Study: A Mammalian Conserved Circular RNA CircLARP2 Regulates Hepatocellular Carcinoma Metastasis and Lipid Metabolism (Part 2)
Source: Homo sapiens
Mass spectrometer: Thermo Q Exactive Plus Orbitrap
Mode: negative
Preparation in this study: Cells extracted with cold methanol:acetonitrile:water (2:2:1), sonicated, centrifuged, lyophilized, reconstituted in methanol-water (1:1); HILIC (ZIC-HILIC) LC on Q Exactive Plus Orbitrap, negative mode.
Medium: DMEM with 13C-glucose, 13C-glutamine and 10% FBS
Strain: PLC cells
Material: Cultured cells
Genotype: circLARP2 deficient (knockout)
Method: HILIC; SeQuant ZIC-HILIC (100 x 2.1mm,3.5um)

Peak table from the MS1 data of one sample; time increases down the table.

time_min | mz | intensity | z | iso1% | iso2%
13.60 | 309.174 | 3.2e5 | - | - | -
13.60 | 208.899 | 2.9e5 | - | - | -
13.60 | 293.179 | 2.2e5 | - | - | -
13.60 | 248.973 | 1.8e5 | - | - | -
13.60 | 200.940 | 1.8e5 | - | - | -
13.60 | 353.200 | 1.5e5 | - | - | -
13.60 | 205.899 | 1.4e5 | - | - | -
13.60 | 114.934 | 1.4e5 | - | - | -
13.61 | 179.038 | 8.0e5 | - | - | -
13.61 | 172.908 | 6.7e5 | - | - | -
13.62 | 265.148 | 6.4e5 | - | - | -
13.62 | 159.030 | 1.7e5 | - | - | -
13.62 | 170.910 | 9.4e5 | - | - | -
13.62 | 117.919 | 3.4e5 | - | - | -
13.62 | 102.938 | 3.3e5 | - | - | -
13.62 | 156.981 | 3.0e5 | - | - | -
13.62 | 117.928 | 2.9e5 | - | - | -
13.62 | 213.044 | 2.5e5 | - | - | -
13.62 | 211.028 | 2.1e5 | - | - | -
13.62 | 339.200 | 1.6e5 | - | - | -
13.63 | 867.571 | 5.9e5 | - | - | -
13.63 | 110.976 | 3.6e5 | - | - | -
13.63 | 880.614 | 3.3e5 | 1 | 59 | 52
13.63 | 798.945 | 2.6e5 | - | - | -
13.63 | 767.585 | 2.2e5 | - | - | -
13.63 | 971.598 | 2.2e5 | 1 | 87 | -
13.63 | 960.561 | 2.1e5 | - | - | -
13.63 | 105.046 | 1.6e5 | - | - | -
13.63 | 756.548 | 1.5e5 | - | - | -
13.63 | 963.571 | 5.2e5 | 1 | 90 | -
13.63 | 871.583 | 3.6e5 | - | - | -
13.63 | 750.528 | 2.1e5 | - | - | -
13.63 | 933.552 | 1.6e5 | - | - | -
13.63 | 401.925 | 1.4e5 | - | - | -
13.63 | 148.061 | 7.3e5 | - | - | -
13.63 | 840.550 | 2.5e5 | 1 | 59 | -
13.63 | 769.592 | 1.6e5 | - | - | -
13.64 | 843.561 | 1.4e5 | - | - | -
13.65 | 868.574 | 3.5e5 | - | - | -
13.65 | 849.581 | 2.9e5 | - | - | -
13.65 | 730.958 | 2.0e5 | - | - | -
13.65 | 265.950 | 1.8e5 | - | - | -
13.66 | 759.558 | 2.5e5 | - | - | -
13.66 | 934.555 | 1.4e5 | 1 | 69 | -
13.66 | 863.557 | 7.3e5 | - | - | -
13.66 | 874.594 | 7.1e5 | 1 | 80 | 105
13.66 | 958.554 | 6.5e5 | 1 | 55 | -
13.66 | 724.873 | 6.4e5 | 1 | 15 | -
13.66 | 965.578 | 6.4e5 | 1 | 89 | 76
13.66 | 838.543 | 6.3e5 | 1 | 52 | -
13.66 | 878.607 | 6.0e5 | 1 | 48 | -
13.66 | 968.588 | 5.5e5 | 1 | 69 | 67
13.66 | 872.587 | 5.5e5 | - | - | -
13.66 | 846.571 | 5.3e5 | 1 | 63 | 109
13.66 | 873.590 | 5.2e5 | - | - | -
13.66 | 129.976 | 5.1e5 | - | - | -
13.66 | 850.584 | 4.8e5 | 1 | 49 | 68
13.66 | 670.918 | 4.2e5 | 1 | 12 | -
13.66 | 763.572 | 4.1e5 | 1 | 63 | 89
13.66 | 602.931 | 4.1e5 | - | - | -
13.66 | 792.861 | 4.0e5 | - | - | -
13.66 | 534.943 | 3.7e5 | 1 | 15 | -
13.66 | 932.548 | 3.7e5 | - | - | -
13.66 | 835.534 | 3.7e5 | - | - | -
13.66 | 761.565 | 3.6e5 | - | - | -
13.66 | 738.906 | 3.6e5 | - | - | -
13.66 | 760.562 | 3.4e5 | - | - | -
13.66 | 753.538 | 3.4e5 | 1 | 47 | 56
13.66 | 961.564 | 3.2e5 | - | - | -
13.66 | 962.568 | 3.1e5 | - | - | -
13.66 | 762.568 | 3.0e5 | - | - | -
13.66 | 869.577 | 3.0e5 | - | - | -
13.66 | 844.564 | 2.8e5 | - | - | -
13.66 | 398.968 | 2.8e5 | - | - | -
13.66 | 466.956 | 2.6e5 | - | - | -
13.66 | 578.869 | 2.5e5 | - | - | -
13.66 | 845.567 | 2.5e5 | - | - | -
13.66 | 866.932 | 2.4e5 | - | - | -
13.66 | 934.920 | 2.3e5 | - | - | -
13.66 | 318.952 | 2.2e5 | - | - | -
13.66 | 758.555 | 2.2e5 | - | - | -
13.66 | 929.538 | 2.1e5 | 1 | 43 | -
13.66 | 747.518 | 2.1e5 | 1 | 43 | 39
13.66 | 860.848 | 2.0e5 | - | - | -
13.66 | 854.598 | 1.9e5 | 1 | 66 | 66
13.66 | 806.893 | 1.9e5 | - | - | -
13.66 | 712.492 | 1.6e5 | - | - | -
13.66 | 330.981 | 1.6e5 | - | - | -
13.66 | 386.940 | 1.6e5 | - | - | -
13.66 | 779.552 | 1.6e5 | - | - | -
13.66 | 522.914 | 1.5e5 | - | - | -
13.66 | 944.587 | 1.4e5 | - | - | -
13.66 | 860.618 | 1.4e5 | 1 | 58 | -
13.67 | 281.248 | 2.2e5 | - | - | -
13.67 | 333.938 | 2.2e5 | - | - | -
13.67 | 454.927 | 1.7e5 | - | - | -
13.67 | 402.894 | 1.4e5 | - | - | -
13.67 | 113.981 | 1.4e5 | - | - | -
13.67 | 752.534 | 1.4e5 | - | - | -
13.68 | 521.913 | 3.5e5 | - | - | -
13.68 | 385.939 | 4.2e5 | - | - | -
13.68 | 453.926 | 4.1e5 | - | - | -
13.68 | 646.856 | 1.8e5 | - | - | -
13.68 | 334.906 | 1.5e5 | - | - | -
13.69 | 102.957 | 3.8e5 | - | - | -
13.70 | 126.031 | 2.3e5 | - | - | -
13.70 | 317.951 | 6.1e5 | - | - | -
13.70 | 442.894 | 3.4e5 | - | - | -
13.70 | 510.881 | 3.0e5 | - | - | -
13.70 | 250.964 | 2.5e5 | - | - | -
13.70 | 808.835 | 1.7e5 | - | - | -
13.70 | 169.877 | 1.4e5 | - | - | -
13.71 | 468.896 | 7.5e5 | 1 | 8 | 8
13.71 | 604.872 | 6.7e5 | 1 | 11 | 6
13.71 | 400.909 | 5.3e5 | - | - | -
13.71 | 740.847 | 2.6e5 | - | - | -
13.71 | 536.884 | 8.2e5 | - | - | -
13.71 | 238.931 | 7.1e5 | - | - | -
13.71 | 201.994 | 4.2e5 | - | - | -
13.71 | 672.859 | 4.0e5 | - | - | -
13.71 | 374.906 | 3.7e5 | - | - | -
13.71 | 264.934 | 3.5e5 | - | - | -
13.71 | 308.916 | 2.6e5 | - | - | -
13.71 | 362.948 | 2.5e5 | - | - | -
13.71 | 339.948 | 2.3e5 | - | - | -
13.71 | 170.944 | 1.8e5 | - | - | -
13.71 | 104.954 | 1.7e5 | - | - | -
13.71 | 174.962 | 1.6e5 | - | - | -
13.71 | 590.902 | 1.4e5 | - | - | -
13.72 | 306.919 | 6.7e5 | - | - | -
13.72 | 332.922 | 6.0e5 | - | - | -
13.72 | 203.973 | 2.2e5 | - | - | -
13.72 | 218.952 | 2.0e5 | - | - | -
13.72 | 232.004 | 1.4e5 | - | - | -
13.72 | 231.931 | 5.5e5 | - | - | -
13.72 | 171.947 | 5.0e5 | - | - | -
13.72 | 187.942 | 4.6e5 | - | - | -
13.72 | 129.976 | 4.1e5 | - | - | -
13.72 | 198.931 | 2.8e5 | - | - | -
13.72 | 240.929 | 2.5e5 | - | - | -
13.72 | 181.976 | 1.9e5 | - | - | -
13.72 | 330.885 | 1.8e5 | - | - | -
13.72 | 376.927 | 1.4e5 | - | - | -
13.73 | 134.047 | 2.6e5 | - | - | -
13.73 | 182.921 | 2.0e5 | - | - | -
13.73 | 157.011 | 1.7e5 | - | - | -
13.73 | 498.916 | 5.3e5 | 1 | 21 | 23
13.73 | 566.903 | 4.9e5 | - | - | -
13.73 | 668.841 | 2.6e5 | - | - | -
13.73 | 634.890 | 2.3e5 | - | - | -
13.73 | 757.552 | 1.4e5 | - | - | -
13.73 | 155.887 | 1.4e5 | - | - | -
13.74 | 430.928 | 8.5e5 | 1 | 20 | 12
13.74 | 532.866 | 5.6e5 | - | - | -
13.74 | 600.854 | 4.6e5 | - | - | -
13.74 | 466.873 | 3.6e5 | - | - | -
13.74 | 180.923 | 3.3e5 | - | - | -
13.74 | 476.921 | 3.0e5 | 1 | 26 | -
13.74 | 184.890 | 2.4e5 | - | - | -
13.74 | 386.862 | 2.3e5 | - | - | -
13.74 | 187.889 | 2.2e5 | - | - | -
13.74 | 318.875 | 2.2e5 | - | - | -
13.74 | 534.861 | 2.0e5 | - | - | -
13.74 | 222.878 | 1.8e5 | - | - | -
13.74 | 216.937 | 1.7e5 | - | - | -
13.74 | 352.912 | 1.7e5 | - | - | -
13.74 | 351.904 | 1.7e5 | - | - | -
13.74 | 284.924 | 1.4e5 | - | - | -
13.74 | 176.843 | 1.4e5 | - | - | -
13.74 | 186.888 | 1.4e5 | - | - | -
13.74 | 648.843 | 1.4e5 | - | - | -
13.74 | 173.030 | 8.8e5 | 1 | 13 | -
13.74 | 408.934 | 5.3e5 | 1 | 34 | 34
13.74 | 155.979 | 5.1e5 | - | - | -
13.74 | 578.859 | 3.5e5 | - | - | -
13.74 | 148.949 | 3.0e5 | - | - | -
13.74 | 412.865 | 2.8e5 | - | - | -
13.74 | 194.883 | 2.7e5 | - | - | -
13.74 | 646.846 | 2.5e5 | - | - | -
13.74 | 400.883 | 2.1e5 | - | - | -
13.74 | 580.855 | 2.0e5 | - | - | -
13.74 | 175.968 | 1.9e5 | - | - | -
13.74 | 544.908 | 1.8e5 | - | - | -
13.74 | 680.797 | 1.7e5 | - | - | -
13.74 | 191.884 | 1.7e5 | - | - | -
13.74 | 388.858 | 1.6e5 | - | - | -
13.74 | 189.929 | 1.4e5 | - | - | -
13.74 | 344.877 | 1.4e5 | - | - | -
13.74 | 320.871 | 1.3e5 | - | - | -
13.75 | 510.871 | 7.1e5 | 1 | 22 | 52
13.75 | 374.896 | 7.1e5 | - | - | -
13.75 | 478.829 | 5.3e5 | - | - | -
13.75 | 612.809 | 3.2e5 | - | - | -
13.75 | 614.804 | 2.7e5 | - | - | -
13.75 | 282.899 | 2.4e5 | - | - | -
13.75 | 548.814 | 1.7e5 | - | - | -
13.75 | 682.793 | 1.4e5 | - | - | -
13.75 | 544.822 | 6.7e5 | - | - | -
13.75 | 546.817 | 4.9e5 | - | - | -
13.75 | 196.922 | 4.0e5 | - | - | -
